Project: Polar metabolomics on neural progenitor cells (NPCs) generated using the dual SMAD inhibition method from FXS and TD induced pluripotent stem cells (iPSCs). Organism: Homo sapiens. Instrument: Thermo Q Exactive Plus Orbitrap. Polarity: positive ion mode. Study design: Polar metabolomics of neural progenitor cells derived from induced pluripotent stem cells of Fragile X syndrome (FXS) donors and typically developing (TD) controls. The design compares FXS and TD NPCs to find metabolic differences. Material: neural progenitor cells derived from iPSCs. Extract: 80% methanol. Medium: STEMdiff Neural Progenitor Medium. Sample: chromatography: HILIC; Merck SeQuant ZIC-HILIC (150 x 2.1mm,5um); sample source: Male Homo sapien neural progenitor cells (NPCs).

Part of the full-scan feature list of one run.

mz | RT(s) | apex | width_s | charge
139.050 | 358 | 3.3e5 | 14 | -
100.040 | 358 | 1.4e5 | 51 | -
165.077 | 358 | 8.3e4 | 39 | -
101.116 | 358 | 7.6e4 | 37 | -
531.408 | 358 | 5.8e4 | 13 | -
123.081 | 358 | 5.4e4 | 27 | -
205.082 | 359 | 2.9e5 | 16 | -
138.055 | 359 | 2.3e5 | 17 | -
227.064 | 359 | 2.0e5 | 11 | -
258.108 | 359 | 1.3e5 | 13 | -
416.373 | 359 | 8.3e4 | 43 | -
197.128 | 359 | 7.6e4 | 10 | -
210.196 | 359 | 6.9e4 | 39 | -
129.055 | 359 | 5.3e4 | 43 | -
89.060 | 359 | 5.0e4 | 16 | -
153.066 | 359 | 4.7e4 | 30 | -
504.173 | 360 | 5.4e5 | 13 | 1
186.076 | 360 | 1.7e5 | 36 | -
168.065 | 360 | 1.1e5 | 23 | -
532.439 | 360 | 1.0e5 | 43 | -
113.048 | 360 | 8.6e4 | 14 | -
167.107 | 360 | 7.8e4 | 46 | -
223.154 | 360 | 6.9e4 | 40 | -
198.124 | 360 | 5.7e4 | 34 | -
122.097 | 360 | 3.8e4 | 9 | -
282.048 | 362 | 3.5e5 | 13 | -
176.092 | 362 | 1.0e5 | 23 | -
194.102 | 362 | 9.8e4 | 14 | -
455.181 | 362 | 9.5e4 | 11 | -
188.055 | 362 | 8.2e4 | 10 | -
514.751 | 362 | 7.7e4 | 33 | -
471.206 | 362 | 7.7e4 | 17 | -
156.102 | 362 | 6.7e4 | 30 | -
267.155 | 362 | 6.1e4 | 9 | -
288.056 | 362 | 5.9e4 | 10 | -
324.096 | 362 | 5.5e4 | 11 | -
182.092 | 362 | 5.2e4 | 37 | -
317.045 | 362 | 4.4e4 | 14 | -
204.087 | 363 | 3.6e5 | 34 | -
323.062 | 363 | 1.5e5 | 24 | -
222.097 | 363 | 1.4e5 | 20 | -
301.068 | 363 | 9.8e4 | 27 | -
143.154 | 363 | 5.6e4 | 34 | -
165.113 | 363 | 5.5e4 | 11 | -
228.196 | 363 | 5.5e4 | 36 | -
323.050 | 363 | 5.3e4 | 20 | -
251.070 | 363 | 4.6e4 | 11 | -
338.210 | 363 | 3.9e4 | 7 | -
157.061 | 365 | 2.3e5 | 14 | -
391.284 | 365 | 1.2e5 | 46 | -
179.093 | 365 | 1.1e5 | 51 | -
348.066 | 365 | 5.5e4 | 10 | -
155.107 | 365 | 5.2e4 | 31 | -
232.169 | 365 | 4.2e4 | 21 | -
514.249 | 366 | 1.5e5 | 29 | -
278.211 | 366 | 6.8e4 | 34 | -
205.118 | 366 | 6.7e4 | 10 | -
143.040 | 366 | 5.9e4 | 30 | -
189.113 | 366 | 4.6e4 | 9 | -
85.040 | 368 | 7.5e4 | 40 | -
133.097 | 368 | 7.4e4 | 31 | -
396.916 | 368 | 5.7e4 | 9 | -
116.127 | 368 | 4.7e4 | 9 | -
273.189 | 368 | 4.6e4 | 16 | -
163.112 | 369 | 4.0e5 | 84 | -
105.034 | 369 | 6.2e4 | 19 | -
400.244 | 369 | 4.8e4 | 10 | -
158.027 | 369 | 4.6e4 | 13 | -
181.122 | 369 | 4.1e4 | 16 | -
338.341 | 369 | 4.0e4 | 21 | -
332.331 | 370 | 1.4e5 | 29 | -
122.006 | 370 | 1.0e5 | 24 | -
308.091 | 370 | 8.3e4 | 41 | -
175.119 | 370 | 6.6e4 | 33 | -
389.034 | 370 | 5.1e4 | 16 | -
216.030 | 370 | 4.9e4 | 14 | -
166.046 | 370 | 4.9e4 | 24 | -
144.927 | 372 | 1.8e5 | 41 | -
141.051 | 372 | 1.4e5 | 41 | -
136.112 | 372 | 7.0e4 | 17 | -
141.077 | 372 | 5.5e4 | 16 | -
198.112 | 372 | 4.7e4 | 16 | -
115.050 | 372 | 4.7e4 | 11 | -
187.108 | 373 | 3.7e5 | 19 | 1
174.039 | 373 | 1.8e5 | 14 | -
150.077 | 373 | 8.8e4 | 26 | -
217.068 | 373 | 8.3e4 | 13 | -
152.071 | 373 | 7.2e4 | 44 | -
154.990 | 373 | 6.1e4 | 34 | -
322.910 | 373 | 6.1e4 | 23 | -
186.944 | 373 | 6.0e4 | 20 | -
99.067 | 373 | 5.9e4 | 9 | -
120.056 | 373 | 4.8e4 | 21 | -
191.103 | 373 | 4.4e4 | 11 | -
302.123 | 373 | 4.2e4 | 10 | -
515.413 | 373 | 4.1e4 | 9 | -
146.027 | 375 | 6.3e4 | 23 | -
166.107 | 375 | 5.5e4 | 9 | -
190.012 | 375 | 5.3e4 | 10 | -
167.154 | 375 | 4.6e4 | 14 | -
